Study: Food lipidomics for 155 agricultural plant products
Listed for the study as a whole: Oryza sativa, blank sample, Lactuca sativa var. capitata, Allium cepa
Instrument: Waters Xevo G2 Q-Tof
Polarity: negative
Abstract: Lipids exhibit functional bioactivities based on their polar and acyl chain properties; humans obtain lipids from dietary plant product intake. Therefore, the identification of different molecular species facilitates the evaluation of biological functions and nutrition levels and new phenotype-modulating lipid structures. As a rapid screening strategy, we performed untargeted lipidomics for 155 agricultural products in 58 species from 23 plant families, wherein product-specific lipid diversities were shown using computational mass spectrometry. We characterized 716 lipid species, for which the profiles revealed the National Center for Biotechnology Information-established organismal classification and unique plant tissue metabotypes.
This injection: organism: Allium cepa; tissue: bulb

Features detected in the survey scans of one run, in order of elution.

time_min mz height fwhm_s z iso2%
10.71 124.051 3.1e2 4 - -
10.72 162.839 2.8e2 2 - -
10.72 695.453 3.9e2 2 - -
10.72 697.481 3.2e2 3 - -
10.72 142.879 4.0e2 2 - -
10.72 123.056 3.0e2 1 - -
10.73 219.846 5.7e2 1 - -
10.73 144.880 4.8e2 7 - -
10.73 324.711 3.6e2 2 - -
10.74 670.462 4.9e2 1 - -
10.74 135.046 2.6e2 2 - -
10.74 691.426 2.1e2 2 - -
10.75 106.040 4.6e2 2 - -
10.75 695.465 4.0e2 3 - -
10.75 182.836 1.8e2 4 - -
10.75 137.034 2.3e2 2 - -
10.75 694.447 1.9e2 2 - -
10.75 494.099 1.9e2 2 - -
10.76 401.922 2.0e2 2 - -
10.76 693.445 5.3e2 2 - -
10.77 695.455 4.0e2 3 - -
10.77 737.434 2.4e2 1 - -
10.77 195.813 3.6e2 2 - -
10.77 101.932 2.3e2 2 - -
10.78 120.056 1.8e2 2 - -
10.78 324.714 3.5e2 2 - -
10.79 136.049 3.4e2 2 - -
10.79 322.718 3.1e2 2 - -
10.79 769.426 1.8e2 2 - -
10.80 671.468 5.5e2 5 - -
10.80 221.842 3.5e2 4 - -
10.80 257.821 2.2e2 2 - -
10.80 286.757 1.9e2 3 - -
10.80 148.047 3.1e2 2 - -
10.80 137.006 2.1e2 3 - -
10.80 130.040 2.1e2 3 - -
10.80 101.936 1.9e2 4 - -
10.80 124.050 1.7e2 2 - -
10.80 672.456 2.9e2 2 - -
10.80 199.798 2.6e2 3 - -
10.81 261.891 2.0e2 6 - -
10.82 691.438 3.9e2 4 - -
10.82 127.052 2.1e2 4 - -
10.82 187.939 5.0e2 2 - -
10.82 201.962 3.0e2 2 - -
10.82 134.036 2.6e2 2 - -
10.83 231.930 2.7e2 2 - -
10.83 146.965 2.2e2 5 - -
10.83 107.026 2.1e2 3 - -
10.84 324.709 2.7e2 5 - -
10.84 485.300 2.6e2 2 - -
10.84 123.057 3.2e2 4 - -
10.86 197.807 4.8e2 7 - -
10.86 318.723 2.1e2 2 - -
10.86 101.930 1.9e2 2 - -
10.86 221.847 2.3e2 2 - -
10.87 697.491 3.6e2 2 1 -
10.87 694.458 2.9e2 3 - -
10.88 691.447 4.1e2 2 - -
10.89 144.881 5.3e2 2 - -
10.90 134.893 2.3e2 2 - -
10.90 124.052 2.0e2 4 - -
10.91 101.934 2.2e2 2 - -
10.91 187.941 4.4e2 2 - -
10.91 221.839 2.0e2 4 - -
10.92 691.442 2.5e2 2 - -
10.92 119.944 2.3e2 2 - -
10.92 127.049 1.9e2 3 - -
10.92 159.978 2.0e2 3 - -
10.93 672.480 3.1e2 2 - -
10.94 670.447 4.9e2 2 - -
10.94 106.037 4.0e2 3 - -
10.94 322.715 6.2e2 7 - -
10.94 195.809 3.2e2 6 - -
10.94 148.049 2.4e2 2 - -
10.94 146.879 1.7e2 2 - -
10.95 123.053 2.1e2 2 - -
10.95 157.928 4.2e2 2 - -
10.95 698.483 2.2e2 4 - -
10.96 695.468 4.5e2 3 - -
10.96 124.054 2.8e2 2 - -
10.96 201.957 3.0e2 2 - -
10.97 144.878 5.3e2 2 - -
10.97 672.475 4.4e2 2 - -
10.98 169.878 2.1e2 2 - -
10.98 696.452 2.1e2 2 - -
10.99 485.281 2.6e2 2 - -
10.99 182.834 1.7e2 2 - -
11.00 142.882 4.8e2 1 - -
11.00 197.804 4.3e2 1 - -
11.00 151.051 2.4e2 2 - -
11.00 123.053 1.8e2 4 - -
11.01 670.451 4.9e2 3 - -
11.01 127.050 2.8e2 2 - -
11.01 201.957 1.7e2 2 - -
11.01 320.717 6.2e2 6 - -
11.02 195.810 5.5e2 3 - -
11.02 150.065 2.7e2 1 - -
11.02 124.054 2.5e2 2 - -
11.03 197.811 4.2e2 1 - -
11.03 318.714 2.7e2 2 - -
11.03 691.442 4.2e2 5 - -
11.03 123.057 2.1e2 2 - -
11.04 146.964 4.5e2 2 - -
11.04 224.899 1.9e2 3 - -
11.05 693.438 3.6e2 1 - -
11.05 670.450 3.2e2 2 - -
11.05 318.723 1.9e2 2 - -
11.06 697.483 4.1e2 2 - -
11.06 485.280 2.4e2 3 - -
11.06 144.881 5.0e2 4 - -
11.07 187.943 2.2e2 1 - -
11.07 106.043 3.7e2 1 - -
11.07 146.962 2.4e2 3 - -
11.07 101.932 2.3e2 6 - -
11.09 693.449 5.0e2 3 - -
11.09 159.975 4.1e2 2 - -
11.09 124.048 3.2e2 3 - -
11.10 324.712 3.6e2 1 - -
11.10 318.723 1.8e2 3 - -
11.11 112.998 2.5e2 2 - -
11.11 120.056 1.7e2 7 - -
11.11 695.463 3.2e2 2 1 -
11.11 324.718 2.2e2 2 - -
11.12 322.721 4.3e2 2 - -
11.12 134.035 3.1e2 3 - -
11.12 123.055 2.9e2 4 - -
11.12 221.838 2.7e2 3 - -
11.14 695.469 3.2e2 1 1 -
11.14 693.460 5.0e2 3 - -
11.14 127.051 1.9e2 2 - -
11.14 691.443 4.3e2 6 - -
11.14 673.487 1.9e2 2 - -
11.15 322.712 5.2e2 4 - -
11.15 146.969 3.2e2 3 - -
11.15 139.005 2.2e2 2 - -
11.15 182.835 2.4e2 1 - -
11.17 697.498 3.6e2 2 - -
11.17 112.999 2.3e2 5 - -
11.17 187.941 4.5e2 1 - -
11.17 671.473 5.5e2 3 - -
11.17 693.449 2.7e2 1 - -
11.17 130.045 2.4e2 1 - -
11.18 146.964 5.6e2 2 - -
11.18 152.043 1.8e2 2 - -
11.19 671.464 5.7e2 3 1 -
11.20 199.807 2.4e2 4 - -
11.20 670.447 5.7e2 5 - -
11.20 142.881 3.0e2 2 - -
11.21 157.933 3.1e2 2 - -
11.23 320.712 4.2e2 2 - -
11.23 670.458 3.0e2 2 - -
11.23 691.432 5.5e2 3 - -
11.23 123.059 2.7e2 3 - -
11.23 201.958 1.8e2 3 - -
11.24 125.037 1.8e2 2 - -
11.24 697.497 1.9e2 2 - -
11.25 124.057 2.8e2 1 - -
11.25 106.041 3.6e2 3 - -
11.25 693.454 2.7e2 4 - -
11.25 187.943 1.7e2 2 - -
11.26 123.053 2.5e2 1 - -
11.26 182.838 2.3e2 4 - -
11.26 137.011 2.0e2 1 - -
11.27 144.879 4.6e2 5 - -
11.27 199.805 3.2e2 3 - -
11.27 754.424 5.1e2 1 - -
11.27 693.459 4.2e2 2 - -
11.27 187.935 3.1e2 3 - -
11.27 146.966 2.8e2 6 - -
11.27 110.035 2.4e2 1 - -
11.28 320.718 6.0e2 3 - -
11.28 695.471 4.0e2 6 - -
11.28 195.811 3.0e2 6 - -
11.28 243.952 2.1e2 2 - -
11.29 142.882 5.4e2 1 - -
11.29 157.933 2.3e2 2 - -
11.29 697.472 1.8e2 1 - -
11.29 130.040 1.7e2 2 - -
11.31 197.806 3.8e2 7 - -
11.31 221.839 3.1e2 3 - -
11.31 697.485 3.0e2 3 - -
11.31 261.890 2.2e2 2 - -
11.31 322.716 4.7e2 6 - -
11.32 219.842 2.9e2 5 - -
11.33 696.478 3.1e2 2 - -
11.33 101.935 2.3e2 3 - -
11.33 139.009 2.1e2 2 - -
11.33 142.878 4.5e2 2 - -
11.33 691.429 3.2e2 3 - -
11.34 670.461 4.4e2 2 - -
11.34 146.962 1.9e2 2 - -
11.34 110.035 1.7e2 2 - -
11.34 672.456 2.9e2 2 - -
11.36 182.837 2.7e2 1 - -
11.36 673.466 2.0e2 1 - -
11.36 322.716 5.6e2 3 - -
11.36 127.050 2.6e2 1 - -
11.36 148.051 2.5e2 2 - -
11.36 121.039 2.2e2 2 - -
11.36 123.056 2.7e2 2 - -
11.37 672.471 6.2e2 2 - -
11.37 226.893 1.9e2 2 - -
11.38 197.804 2.8e2 2 - -
11.39 144.882 5.2e2 6 - -
11.39 187.942 2.5e2 6 - -
11.39 195.811 3.6e2 6 - -
11.39 124.048 1.7e2 3 - -
11.40 137.035 2.0e2 1 - -
11.40 219.853 1.7e2 2 - -
11.40 182.834 3.3e2 3 - -
11.40 693.452 2.1e2 3 - -
11.41 320.720 4.0e2 1 - -
11.41 194.079 2.4e2 2 - -
11.41 106.043 1.7e2 2 - -
11.41 199.805 2.5e2 4 - -
11.42 144.878 4.8e2 2 - -
11.42 106.040 2.9e2 2 - -
11.42 107.026 2.0e2 3 - -
11.43 174.953 2.3e2 2 - -
11.43 320.716 5.4e2 6 - -
11.44 124.051 2.1e2 2 - -
11.44 142.883 4.0e2 4 - -
11.44 257.820 2.9e2 3 - -
11.45 672.473 3.1e2 3 - -
11.45 139.009 2.5e2 1 - -
11.45 127.052 2.3e2 2 - -
11.45 221.839 3.8e2 2 - -
11.45 697.487 3.6e2 3 - -
11.45 219.847 3.5e2 3 - -
11.46 694.446 4.5e2 2 - -
11.46 695.465 3.4e2 4 1 -
11.47 123.056 2.8e2 3 - -
11.47 324.710 2.0e2 3 - -
11.47 120.053 1.8e2 3 - -
11.47 197.810 4.4e2 2 - -
11.47 134.037 3.3e2 2 - -
11.48 133.039 2.3e2 2 - -
11.48 693.452 4.0e2 3 - -
11.48 324.718 2.9e2 3 - -
11.48 162.065 2.2e2 1 - -
11.48 157.929 1.7e2 4 - -
11.48 671.461 5.2e2 3 - -
11.51 195.810 3.9e2 3 - -
11.51 670.449 2.7e2 1 - -
11.51 671.477 4.2e2 2 - -
11.51 171.064 1.8e2 2 - -
11.52 320.719 3.6e2 3 - -
11.54 142.876 4.5e2 3 - -
11.54 697.489 3.6e2 2 - -
11.54 263.885 1.7e2 2 - -
11.54 219.845 4.0e2 3 - -
11.54 670.456 3.6e2 2 - -
11.55 672.466 5.6e2 1 - -
11.55 695.463 4.0e2 4 - -
11.55 195.814 3.4e2 1 - -
11.55 199.803 2.5e2 3 - -
11.55 221.840 2.0e2 2 - -
11.55 148.049 3.3e2 2 - -
11.56 136.050 2.0e2 3 - -
11.57 123.056 3.4e2 2 - -
11.57 219.845 3.4e2 2 - -
11.58 318.718 2.9e2 6 - -
11.58 237.878 4.0e2 2 - -
11.59 197.811 4.4e2 3 - -
11.59 485.285 1.8e2 2 - -
11.59 146.968 1.7e2 3 - -
11.60 106.043 2.3e2 1 - -
11.60 136.892 2.0e2 1 - -
11.60 671.470 5.4e2 6 - -
11.60 320.715 5.2e2 5 - -
11.60 134.033 3.8e2 2 - -
11.62 195.812 3.3e2 6 - -
11.62 695.471 5.4e2 1 - -
11.62 124.051 3.6e2 4 - -
11.62 146.965 2.2e2 3 - -
11.62 322.715 5.2e2 2 - -
11.62 695.462 3.1e2 2 - -
11.62 182.837 2.9e2 3 - -
11.63 148.052 3.0e2 4 - -
11.63 123.060 2.2e2 2 - -
11.63 672.456 1.8e2 2 - -
11.64 142.880 2.8e2 9 - -
11.65 106.040 2.2e2 3 - -
11.65 322.711 4.2e2 4 - -
11.65 159.978 3.5e2 2 - -
11.65 231.929 1.8e2 2 - -
11.66 696.461 1.7e2 2 - -
11.67 286.753 4.5e2 1 - -
11.67 219.844 3.5e2 6 - -
11.67 197.808 5.4e2 3 - -
11.67 320.716 4.2e2 4 - -
11.68 127.048 4.1e2 2 - -
11.68 693.456 3.7e2 3 - -
11.68 691.429 3.4e2 2 - -
11.69 124.048 2.1e2 3 - -
11.69 694.463 3.3e2 1 - -
11.69 255.821 1.7e2 2 - -
11.70 182.840 2.1e2 3 - -
11.70 144.922 1.9e2 2 - -
11.70 130.037 3.8e2 2 - -
11.70 195.806 2.9e2 2 - -
11.70 670.454 5.5e2 2 - -
11.71 144.883 3.7e2 2 - -
11.71 189.861 2.9e2 2 - -
11.71 696.474 2.7e2 3 - -
11.72 144.880 4.8e2 7 - -
11.72 324.719 1.9e2 2 - -
11.73 137.030 4.2e2 2 - -
11.74 195.811 2.6e2 3 - -
11.75 693.444 5.1e2 2 - -
11.75 201.949 2.4e2 2 - -
11.76 150.067 2.0e2 3 - -
11.76 123.057 2.4e2 3 - -
11.76 694.444 2.2e2 2 - -
11.77 134.033 2.2e2 2 - -
11.77 691.441 3.6e2 3 - -
11.77 142.884 3.3e2 3 - -
11.77 127.050 2.9e2 2 - -
11.77 697.479 3.5e2 2 - -
11.78 320.724 3.4e2 2 - -
11.79 137.038 4.1e2 1 - -
11.79 324.713 2.9e2 3 - -
11.79 673.493 2.3e2 2 - -
11.80 197.807 4.8e2 3 - -
11.80 123.053 3.9e2 2 - -
11.80 195.810 3.4e2 1 - -
11.80 106.042 3.4e2 2 - -
11.80 693.451 2.6e2 3 - -
11.80 139.010 1.9e2 3 - -
11.80 127.053 1.8e2 3 - -
11.80 322.712 6.0e2 3 - -
11.80 695.463 5.6e2 7 - -
11.81 694.448 2.2e2 1 - -
11.81 485.283 2.1e2 6 - -
11.82 693.442 2.3e2 2 - -
11.82 199.803 2.5e2 3 - -
11.83 144.886 4.0e2 2 - -
11.83 148.049 2.5e2 2 - -
11.83 124.050 2.8e2 3 - -
11.83 112.999 1.9e2 3 - -
11.83 224.899 1.8e2 3 - -
11.84 112.986 4.5e2 2 - -
11.84 672.466 4.0e2 2 - -
11.84 699.490 2.0e2 3 - -
11.85 695.473 4.9e2 1 - -
11.85 142.887 2.7e2 3 - -
11.85 191.856 2.5e2 1 - -
11.85 694.464 3.1e2 2 - -
11.85 142.880 4.0e2 3 - -
11.85 143.951 1.8e2 2 - -
11.86 187.945 3.3e2 2 - -
11.86 148.053 2.3e2 3 - -
11.86 187.941 2.3e2 2 - -
11.86 692.440 1.9e2 3 - -
11.87 430.638 4.5e2 3 - -
11.87 116.925 1.9e2 2 - -
11.87 320.716 4.0e2 5 - -
11.87 130.040 2.1e2 2 - -
11.88 322.715 5.3e2 9 - -
11.88 137.012 2.0e2 4 - -
11.88 697.484 4.1e2 3 - -
11.89 195.811 4.5e2 3 - -
11.89 256.869 2.3e2 2 - -
11.89 219.848 4.0e2 2 - -
11.89 221.839 2.7e2 2 - -
11.90 324.705 4.7e2 1 - -
11.91 201.958 1.9e2 4 - -
11.92 219.842 4.6e2 2 - -
11.92 245.951 2.5e2 2 - -
11.92 123.055 4.1e2 2 - -
11.92 672.462 3.0e2 2 - -
11.92 199.804 2.6e2 3 - -
11.92 162.836 2.2e2 4 - -
11.92 257.822 1.8e2 3 - -
11.92 187.942 1.7e2 2 - -
11.92 146.966 2.7e2 3 - -
11.93 174.956 2.1e2 3 - -
11.93 696.457 1.7e2 3 - -
11.93 134.032 3.0e2 2 - -
11.93 286.758 2.6e2 1 - -
11.94 120.057 1.7e2 5 - -
11.94 695.473 3.4e2 3 - -
11.94 231.929 2.5e2 2 - -
11.94 127.055 5.0e2 1 - -
11.94 195.812 2.0e2 2 - -
11.95 146.879 1.8e2 1 - -
11.95 167.877 1.8e2 3 - -
11.96 692.431 2.7e2 2 - -
11.97 144.882 6.0e2 7 - -
11.97 137.008 1.8e2 1 - -
11.98 693.450 4.9e2 2 1 -
11.98 485.281 4.2e2 2 - -
11.98 112.998 2.6e2 1 - -
11.99 124.054 1.7e2 3 - -
11.99 696.472 2.8e2 2 - -
11.99 195.809 2.7e2 2 - -
11.99 106.041 2.2e2 4 - -
11.99 127.049 1.9e2 3 - -
11.99 377.275 1.7e2 1 - -
